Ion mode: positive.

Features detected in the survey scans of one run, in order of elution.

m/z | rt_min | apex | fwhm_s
693.568 | 17.32 | 8.0e1 | 4
352.294 | 17.32 | 4.4e1 | 4
182.189 | 17.32 | 3.8e1 | 8
845.668 | 17.32 | 3.3e1 | 4
509.465 | 17.33 | 1.3e2 | 6
380.321 | 17.33 | 9.7e1 | 13
644.494 | 17.33 | 7.8e1 | 4
420.331 | 17.33 | 7.1e1 | 15
791.596 | 17.33 | 6.3e1 | 3
716.542 | 17.33 | 6.2e1 | 4
663.635 | 17.33 | 6.0e1 | 5
647.577 | 17.33 | 1.1e2 | 4
446.325 | 17.33 | 6.1e1 | 4
460.355 | 17.33 | 5.8e1 | 6
291.249 | 17.33 | 4.9e1 | 14
392.292 | 17.33 | 4.4e1 | 3
639.654 | 17.33 | 3.7e1 | 5
625.531 | 17.34 | 1.1e2 | 3
490.412 | 17.34 | 9.3e1 | 6
680.480 | 17.34 | 9.2e1 | 5
740.642 | 17.34 | 7.3e1 | 6
577.396 | 17.34 | 7.2e1 | 7
574.496 | 17.35 | 1.4e2 | 5
596.595 | 17.35 | 1.3e2 | 27
569.474 | 17.35 | 1.2e2 | 9
448.370 | 17.35 | 5.7e1 | 3
358.260 | 17.35 | 4.9e1 | 12
611.174 | 17.35 | 4.8e1 | 4
555.559 | 17.35 | 4.5e1 | 7
545.455 | 17.36 | 1.3e2 | 7
532.458 | 17.36 | 1.2e2 | 7
598.503 | 17.36 | 1.1e2 | 7
655.542 | 17.36 | 1.1e2 | 8
568.483 | 17.36 | 1.1e2 | 2
630.568 | 17.36 | 1.1e2 | 3
727.599 | 17.36 | 6.5e1 | 4
704.676 | 17.36 | 6.2e1 | 6
369.308 | 17.36 | 4.6e1 | 8
587.486 | 17.37 | 1.3e2 | 6
642.546 | 17.37 | 1.3e2 | 8
685.444 | 17.37 | 1.1e2 | 6
504.418 | 17.37 | 1.1e2 | 3
747.540 | 17.37 | 9.7e1 | 8
701.580 | 17.37 | 9.6e1 | 6
992.765 | 17.37 | 4.1e1 | 5
920.712 | 17.37 | 4.1e1 | 5
685.430 | 17.38 | 8.7e1 | 7
498.489 | 17.38 | 6.0e1 | 6
422.354 | 17.38 | 5.6e1 | 3
582.583 | 17.39 | 1.2e2 | 5
671.559 | 17.39 | 1.1e2 | 10
514.419 | 17.39 | 9.7e1 | 15
948.714 | 17.39 | 9.0e1 | 5
663.646 | 17.39 | 6.7e1 | 6
313.233 | 17.39 | 6.3e1 | 4
512.506 | 17.39 | 5.6e1 | 4
611.186 | 17.39 | 3.5e1 | 6
379.300 | 17.39 | 9.8e1 | 26
511.480 | 17.39 | 9.4e1 | 5
516.420 | 17.39 | 9.2e1 | 4
674.633 | 17.39 | 9.2e1 | 11
567.456 | 17.39 | 8.7e1 | 5
658.612 | 17.39 | 8.4e1 | 5
612.162 | 17.39 | 8.2e1 | 5
457.351 | 17.39 | 7.1e1 | 6
790.587 | 17.39 | 6.7e1 | 12
704.697 | 17.39 | 5.3e1 | 10
611.618 | 17.39 | 5.2e1 | 6
949.740 | 17.39 | 5.2e1 | 10
398.350 | 17.39 | 3.1e1 | 6
599.497 | 17.40 | 1.2e2 | 9
643.542 | 17.40 | 1.1e2 | 4
394.328 | 17.40 | 7.9e1 | 7
670.573 | 17.41 | 1.2e2 | 26
459.341 | 17.41 | 1.2e2 | 5
466.410 | 17.41 | 9.4e1 | 5
692.672 | 17.41 | 9.0e1 | 3
381.311 | 17.41 | 7.4e1 | 5
953.676 | 17.41 | 5.6e1 | 4
918.713 | 17.41 | 5.3e1 | 6
352.296 | 17.41 | 4.3e1 | 6
506.447 | 17.42 | 1.3e2 | 10
583.484 | 17.42 | 1.2e2 | 3
439.380 | 17.42 | 1.1e2 | 15
904.690 | 17.42 | 1.1e2 | 5
673.572 | 17.42 | 1.1e2 | 8
643.532 | 17.42 | 9.7e1 | 4
417.310 | 17.42 | 9.7e1 | 9
408.349 | 17.42 | 9.5e1 | 24
683.570 | 17.42 | 9.0e1 | 5
488.388 | 17.42 | 8.9e1 | 10
772.239 | 17.42 | 5.5e1 | 3
748.557 | 17.42 | 5.4e1 | 6
925.625 | 17.42 | 4.8e1 | 3
585.485 | 17.43 | 1.4e2 | 14
536.501 | 17.43 | 1.4e2 | 4
595.501 | 17.43 | 1.2e2 | 3
686.609 | 17.43 | 1.1e2 | 5
423.347 | 17.43 | 9.9e1 | 14
391.284 | 17.43 | 9.7e1 | 4
865.616 | 17.43 | 9.3e1 | 6
716.544 | 17.43 | 8.9e1 | 4
462.385 | 17.43 | 8.3e1 | 7
486.382 | 17.43 | 7.2e1 | 6
500.403 | 17.43 | 6.9e1 | 9
795.541 | 17.43 | 4.3e1 | 3
651.658 | 17.43 | 4.0e1 | 5
195.120 | 17.43 | 3.6e1 | 8
513.415 | 17.44 | 1.3e2 | 12
549.492 | 17.44 | 1.2e2 | 3
650.636 | 17.44 | 1.2e2 | 7
759.212 | 17.44 | 1.2e2 | 4
437.373 | 17.44 | 1.2e2 | 10
664.646 | 17.44 | 1.1e2 | 7
530.436 | 17.44 | 1.1e2 | 3
380.316 | 17.44 | 8.5e1 | 15
399.311 | 17.44 | 6.9e1 | 4
403.292 | 17.44 | 5.3e1 | 13
368.303 | 17.44 | 4.9e1 | 13
291.251 | 17.44 | 4.3e1 | 4
679.685 | 17.44 | 3.9e1 | 5
541.442 | 17.44 | 1.3e2 | 14
627.529 | 17.44 | 1.2e2 | 6
447.356 | 17.44 | 1.2e2 | 13
575.514 | 17.44 | 1.0e2 | 5
581.569 | 17.44 | 8.0e1 | 6
721.575 | 17.44 | 7.5e1 | 10
381.318 | 17.44 | 7.4e1 | 9
874.672 | 17.44 | 5.2e1 | 5
743.611 | 17.44 | 4.9e1 | 4
659.539 | 17.45 | 1.4e2 | 7
480.421 | 17.45 | 1.2e2 | 11
540.529 | 17.45 | 1.0e2 | 13
511.394 | 17.45 | 8.4e1 | 5
474.379 | 17.45 | 8.0e1 | 5
663.623 | 17.45 | 6.9e1 | 3
787.621 | 17.45 | 5.0e1 | 6
757.627 | 17.45 | 4.7e1 | 4
832.662 | 17.45 | 4.4e1 | 6
612.518 | 17.46 | 1.3e2 | 8
655.547 | 17.46 | 1.2e2 | 9
625.517 | 17.46 | 1.1e2 | 2
821.595 | 17.46 | 1.0e2 | 7
626.542 | 17.46 | 1.0e2 | 8
393.315 | 17.46 | 9.7e1 | 6
639.522 | 17.46 | 9.1e1 | 2
471.364 | 17.46 | 8.4e1 | 5
450.390 | 17.46 | 8.3e1 | 7
667.539 | 17.46 | 7.4e1 | 4
690.676 | 17.46 | 6.8e1 | 7
646.597 | 17.47 | 1.3e2 | 6
712.604 | 17.47 | 1.2e2 | 13
660.516 | 17.47 | 8.4e1 | 4
435.355 | 17.47 | 8.4e1 | 6
716.562 | 17.47 | 8.0e1 | 3
512.506 | 17.47 | 6.1e1 | 3
771.606 | 17.47 | 6.1e1 | 4
703.682 | 17.47 | 4.3e1 | 4
746.560 | 17.48 | 9.7e1 | 9
421.343 | 17.48 | 9.6e1 | 6
539.522 | 17.48 | 8.5e1 | 6
747.563 | 17.48 | 8.1e1 | 7
462.389 | 17.48 | 7.7e1 | 6
740.634 | 17.48 | 7.4e1 | 5
786.624 | 17.48 | 6.6e1 | 4
498.495 | 17.48 | 5.3e1 | 4
349.290 | 17.48 | 4.7e1 | 8
760.211 | 17.49 | 1.3e2 | 14
777.564 | 17.49 | 1.2e2 | 5
733.549 | 17.49 | 1.1e2 | 5
526.520 | 17.49 | 8.4e1 | 3
793.549 | 17.49 | 6.9e1 | 9
511.383 | 17.49 | 6.3e1 | 11
525.395 | 17.49 | 5.4e1 | 6
229.139 | 17.49 | 4.2e1 | 6
784.647 | 17.49 | 4.0e1 | 2
701.573 | 17.50 | 1.1e2 | 5
554.545 | 17.50 | 1.0e2 | 4
772.226 | 17.50 | 9.2e1 | 12
567.551 | 17.50 | 8.3e1 | 5
338.337 | 17.50 | 6.3e1 | 11
481.432 | 17.50 | 1.2e2 | 10
407.328 | 17.50 | 1.2e2 | 35
402.285 | 17.50 | 5.7e1 | 6
427.382 | 17.50 | 5.3e1 | 6
742.612 | 17.51 | 1.0e2 | 4
746.569 | 17.51 | 9.2e1 | 12
471.355 | 17.51 | 8.6e1 | 7
727.604 | 17.51 | 7.1e1 | 8
790.594 | 17.51 | 6.1e1 | 9
331.204 | 17.51 | 4.2e1 | 4
761.562 | 17.51 | 4.0e1 | 4
611.512 | 17.52 | 1.1e2 | 4
687.579 | 17.52 | 1.1e2 | 10
499.397 | 17.52 | 1.1e2 | 3
596.595 | 17.52 | 1.1e2 | 6
394.335 | 17.52 | 6.3e1 | 7
739.605 | 17.52 | 4.2e1 | 5
453.402 | 17.53 | 1.1e2 | 15
525.494 | 17.53 | 1.1e2 | 17
437.368 | 17.53 | 1.1e2 | 8
673.562 | 17.53 | 1.1e2 | 10
740.621 | 17.53 | 8.2e1 | 6
732.573 | 17.53 | 7.9e1 | 4
436.374 | 17.53 | 6.5e1 | 14
770.621 | 17.53 | 5.2e1 | 4
368.296 | 17.53 | 5.1e1 | 8
367.309 | 17.53 | 5.0e1 | 9
472.365 | 17.53 | 4.7e1 | 9
430.315 | 17.53 | 4.6e1 | 9
182.185 | 17.53 | 3.9e1 | 4
584.481 | 17.54 | 1.4e2 | 24
662.625 | 17.54 | 1.2e2 | 6
703.555 | 17.54 | 1.1e2 | 11
553.436 | 17.54 | 9.0e1 | 4
411.347 | 17.54 | 8.3e1 | 6
450.381 | 17.54 | 7.9e1 | 7
349.283 | 17.54 | 4.3e1 | 5
654.557 | 17.55 | 1.4e2 | 12
561.495 | 17.55 | 1.3e2 | 14
759.211 | 17.55 | 1.3e2 | 6
568.473 | 17.55 | 9.7e1 | 5
734.574 | 17.55 | 5.7e1 | 4
406.321 | 17.55 | 4.5e1 | 4
785.632 | 17.55 | 3.6e1 | 6
443.328 | 17.55 | 1.1e2 | 14
516.427 | 17.55 | 9.5e1 | 16
660.632 | 17.55 | 9.0e1 | 7
669.561 | 17.55 | 8.4e1 | 5
291.249 | 17.55 | 3.9e1 | 6
439.386 | 17.56 | 1.1e2 | 8
714.590 | 17.56 | 1.1e2 | 9
697.590 | 17.56 | 8.7e1 | 10
435.362 | 17.56 | 7.0e1 | 5
704.681 | 17.56 | 6.1e1 | 5
422.350 | 17.56 | 5.7e1 | 7
498.494 | 17.56 | 4.3e1 | 4
587.489 | 17.57 | 1.4e2 | 5
599.501 | 17.57 | 1.3e2 | 13
700.210 | 17.57 | 1.3e2 | 12
466.407 | 17.57 | 1.1e2 | 7
664.651 | 17.57 | 1.0e2 | 12
395.329 | 17.57 | 9.3e1 | 13
761.216 | 17.57 | 6.5e1 | 10
694.706 | 17.57 | 4.2e1 | 4
336.286 | 17.57 | 4.0e1 | 4
589.504 | 17.58 | 1.3e2 | 7
625.527 | 17.58 | 9.9e1 | 3
480.433 | 17.58 | 8.9e1 | 5
486.389 | 17.58 | 6.7e1 | 10
754.630 | 17.58 | 6.5e1 | 3
391.288 | 17.59 | 7.4e1 | 7
789.604 | 17.59 | 4.2e1 | 5
482.824 | 17.59 | 3.6e1 | 4
371.272 | 17.60 | 8.4e1 | 5
561.402 | 17.60 | 6.8e1 | 4
474.376 | 17.60 | 6.5e1 | 5
215.123 | 17.60 | 5.2e1 | 26
723.619 | 17.60 | 5.0e1 | 4
497.373 | 17.60 | 4.9e1 | 5
105.954 | 17.60 | 1.3e2 | 6
678.656 | 17.60 | 9.1e1 | 5
145.986 | 17.60 | 5.0e1 | 5
768.657 | 17.60 | 4.7e1 | 3
336.292 | 17.60 | 4.1e1 | 4
560.480 | 17.61 | 1.3e2 | 6
313.230 | 17.61 | 9.9e1 | 14
676.654 | 17.61 | 9.8e1 | 4
681.569 | 17.61 | 7.4e1 | 5
229.136 | 17.61 | 5.7e1 | 12
718.703 | 17.61 | 4.0e1 | 5
523.845 | 17.61 | 3.8e1 | 3
588.515 | 17.62 | 1.3e2 | 6
633.566 | 17.62 | 1.3e2 | 6
415.295 | 17.62 | 1.1e2 | 12
402.292 | 17.62 | 7.3e1 | 4
470.454 | 17.62 | 4.6e1 | 4
443.324 | 17.63 | 1.3e2 | 11
643.540 | 17.63 | 1.1e2 | 10
425.360 | 17.63 | 9.9e1 | 5
540.526 | 17.63 | 8.9e1 | 4
639.515 | 17.63 | 8.6e1 | 3
675.639 | 17.63 | 6.7e1 | 7
273.163 | 17.64 | 1.3e2 | 34
544.453 | 17.64 | 1.1e2 | 7
696.591 | 17.64 | 9.0e1 | 4
658.605 | 17.64 | 8.4e1 | 4
399.314 | 17.64 | 8.1e1 | 4
666.682 | 17.64 | 6.6e1 | 8
723.487 | 17.64 | 5.0e1 | 4
371.278 | 17.65 | 8.8e1 | 5
763.537 | 17.65 | 6.9e1 | 4
745.587 | 17.65 | 6.8e1 | 3
816.640 | 17.65 | 4.7e1 | 5
518.437 | 17.66 | 1.2e2 | 9
583.484 | 17.66 | 1.2e2 | 6
582.579 | 17.66 | 1.0e2 | 5
415.297 | 17.66 | 9.5e1 | 4
710.608 | 17.66 | 9.2e1 | 3
667.557 | 17.66 | 7.8e1 | 10
621.413 | 17.66 | 6.5e1 | 5
505.306 | 17.66 | 4.5e1 | 6
506.438 | 17.66 | 1.3e2 | 13
717.544 | 17.66 | 7.4e1 | 3
781.180 | 17.66 | 6.9e1 | 3
774.225 | 17.66 | 6.4e1 | 8
772.233 | 17.66 | 6.3e1 | 12
505.317 | 17.66 | 4.6e1 | 5
430.324 | 17.66 | 4.1e1 | 5
526.513 | 17.67 | 1.1e2 | 6
744.573 | 17.67 | 9.4e1 | 6
525.404 | 17.67 | 8.7e1 | 9
368.303 | 17.67 | 6.4e1 | 4
336.297 | 17.67 | 5.6e1 | 4
787.604 | 17.67 | 4.2e1 | 7
732.722 | 17.67 | 3.9e1 | 4
1013.300 | 17.67 | 3.8e1 | 2
603.523 | 17.68 | 1.3e2 | 3
558.475 | 17.68 | 1.2e2 | 4
610.513 | 17.68 | 9.7e1 | 5
733.553 | 17.68 | 9.5e1 | 9
553.538 | 17.68 | 8.8e1 | 4
713.600 | 17.68 | 8.7e1 | 17
394.340 | 17.68 | 8.0e1 | 5
422.355 | 17.68 | 7.2e1 | 3
427.385 | 17.68 | 4.9e1 | 6
338.335 | 17.68 | 4.6e1 | 7
712.608 | 17.69 | 1.3e2 | 5
423.355 | 17.69 | 1.0e2 | 5
581.559 | 17.69 | 9.3e1 | 9
596.602 | 17.69 | 9.1e1 | 4
683.567 | 17.69 | 9.0e1 | 5
674.632 | 17.69 | 8.9e1 | 5
651.517 | 17.69 | 8.7e1 | 4
474.371 | 17.69 | 7.6e1 | 8
595.591 | 17.69 | 7.0e1 | 6
460.349 | 17.69 | 6.9e1 | 5
768.659 | 17.69 | 5.4e1 | 4
786.633 | 17.69 | 5.0e1 | 3
392.302 | 17.69 | 3.8e1 | 4
643.543 | 17.70 | 1.1e2 | 7
478.416 | 17.70 | 1.1e2 | 11
540.438 | 17.70 | 1.0e2 | 4
688.639 | 17.70 | 1.0e2 | 4
728.589 | 17.70 | 9.9e1 | 6
397.337 | 17.70 | 9.6e1 | 30
395.327 | 17.70 | 9.2e1 | 5
732.574 | 17.70 | 6.6e1 | 4
413.368 | 17.70 | 5.1e1 | 4
656.563 | 17.71 | 1.4e2 | 4
546.477 | 17.71 | 1.3e2 | 17
626.550 | 17.71 | 1.3e2 | 6
577.520 | 17.71 | 1.2e2 | 4
504.428 | 17.71 | 1.1e2 | 17
655.552 | 17.71 | 1.1e2 | 6
726.614 | 17.71 | 9.8e1 | 11
669.560 | 17.71 | 9.6e1 | 10
391.284 | 17.71 | 9.1e1 | 7
690.669 | 17.71 | 8.6e1 | 6
678.669 | 17.71 | 7.9e1 | 4
706.708 | 17.71 | 6.7e1 | 7
457.339 | 17.71 | 6.5e1 | 5
716.697 | 17.71 | 4.9e1 | 6
366.314 | 17.71 | 1.3e2 | 39
640.547 | 17.71 | 1.3e2 | 5
596.593 | 17.71 | 1.3e2 | 4
544.459 | 17.71 | 1.2e2 | 7
424.358 | 17.71 | 1.2e2 | 13
525.498 | 17.71 | 1.0e2 | 6
490.413 | 17.71 | 9.8e1 | 6
450.384 | 17.71 | 8.1e1 | 8
718.559 | 17.71 | 5.9e1 | 3
409.343 | 17.72 | 1.1e2 | 24
685.574 | 17.72 | 1.1e2 | 7
673.552 | 17.72 | 1.1e2 | 5
464.400 | 17.72 | 1.1e2 | 33
660.625 | 17.72 | 1.0e2 | 10
650.646 | 17.72 | 1.0e2 | 6
405.311 | 17.72 | 9.2e1 | 15
676.663 | 17.72 | 8.5e1 | 6
741.617 | 17.72 | 7.0e1 | 11
692.693 | 17.72 | 6.4e1 | 3
738.628 | 17.72 | 6.4e1 | 5
448.365 | 17.72 | 5.8e1 | 6
680.599 | 17.72 | 4.5e1 | 4
352.294 | 17.72 | 4.5e1 | 5
789.603 | 17.72 | 4.2e1 | 8
327.246 | 17.72 | 3.8e1 | 10
613.511 | 17.73 | 1.3e2 | 20
629.520 | 17.73 | 1.3e2 | 21
494.438 | 17.73 | 1.3e2 | 10
443.330 | 17.73 | 1.2e2 | 9
438.377 | 17.73 | 1.2e2 | 9
593.561 | 17.73 | 1.2e2 | 4
582.569 | 17.73 | 1.1e2 | 5
423.347 | 17.73 | 1.0e2 | 4
431.326 | 17.73 | 1.0e2 | 37
488.390 | 17.73 | 8.3e1 | 4
436.371 | 17.73 | 7.2e1 | 4
474.382 | 17.73 | 7.0e1 | 7
